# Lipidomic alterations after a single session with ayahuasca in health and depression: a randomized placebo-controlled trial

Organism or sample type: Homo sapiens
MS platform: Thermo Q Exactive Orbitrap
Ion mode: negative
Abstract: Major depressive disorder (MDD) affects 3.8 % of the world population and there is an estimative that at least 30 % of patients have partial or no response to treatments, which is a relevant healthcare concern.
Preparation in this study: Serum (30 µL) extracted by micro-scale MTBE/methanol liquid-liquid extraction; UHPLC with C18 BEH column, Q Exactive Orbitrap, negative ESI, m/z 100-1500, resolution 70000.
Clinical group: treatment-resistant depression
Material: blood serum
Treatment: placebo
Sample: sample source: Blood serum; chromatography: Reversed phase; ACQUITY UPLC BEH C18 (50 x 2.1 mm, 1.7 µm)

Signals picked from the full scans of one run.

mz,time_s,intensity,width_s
141.0243,822,1.4e5,10
212.1289,822,1.4e5,5
329.0170,822,8.6e4,5
136.0164,822,8.0e4,10
287.1500,822,7.2e4,4
136.8629,823,3.4e5,13
125.9001,823,3.3e5,6
141.0111,823,3.3e5,11
141.0614,823,1.8e5,14
204.9934,823,1.1e5,11
213.0769,823,1.1e5,5
438.9675,823,1.0e5,6
166.0144,823,7.7e4,3
434.9326,823,7.5e4,10
247.0135,823,2.3e5,7
224.0230,823,1.2e5,6
171.0273,824,1.6e5,6
142.0120,824,1.0e5,19
174.0018,825,3.2e5,7
440.9371,825,1.5e5,5
674.9145,825,1.1e5,5
413.2181,825,7.1e4,5
352.9171,826,3.2e5,6
434.9196,826,2.5e5,5
341.2696,826,7.0e4,5
256.9454,826,6.5e4,6
358.9343,826,3.2e5,5
282.9480,826,1.8e5,4
178.9506,826,1.6e5,5
216.9092,826,1.1e5,4
336.8592,826,8.8e4,4
195.1391,826,7.6e4,4
167.0712,826,7.4e4,12
260.9536,826,6.9e4,4
178.9631,827,3.3e5,7
140.9727,827,1.2e5,4
428.9148,827,9.3e4,9
442.2655,828,7.4e4,5
198.1134,829,8.8e4,10
260.8733,829,8.2e4,4
148.9701,829,2.1e5,8
311.2591,830,6.8e4,7
269.1393,830,6.5e4,5
197.0819,832,6.7e4,4
359.9511,832,6.6e4,6
270.2520,832,8.9e4,11
122.0247,832,8.0e4,7
128.0353,832,6.3e4,6
287.1864,833,8.2e4,11
285.2706,834,6.8e4,5
309.9900,834,6.7e4,9
375.1657,836,8.3e4,5
311.2226,837,8.1e4,10
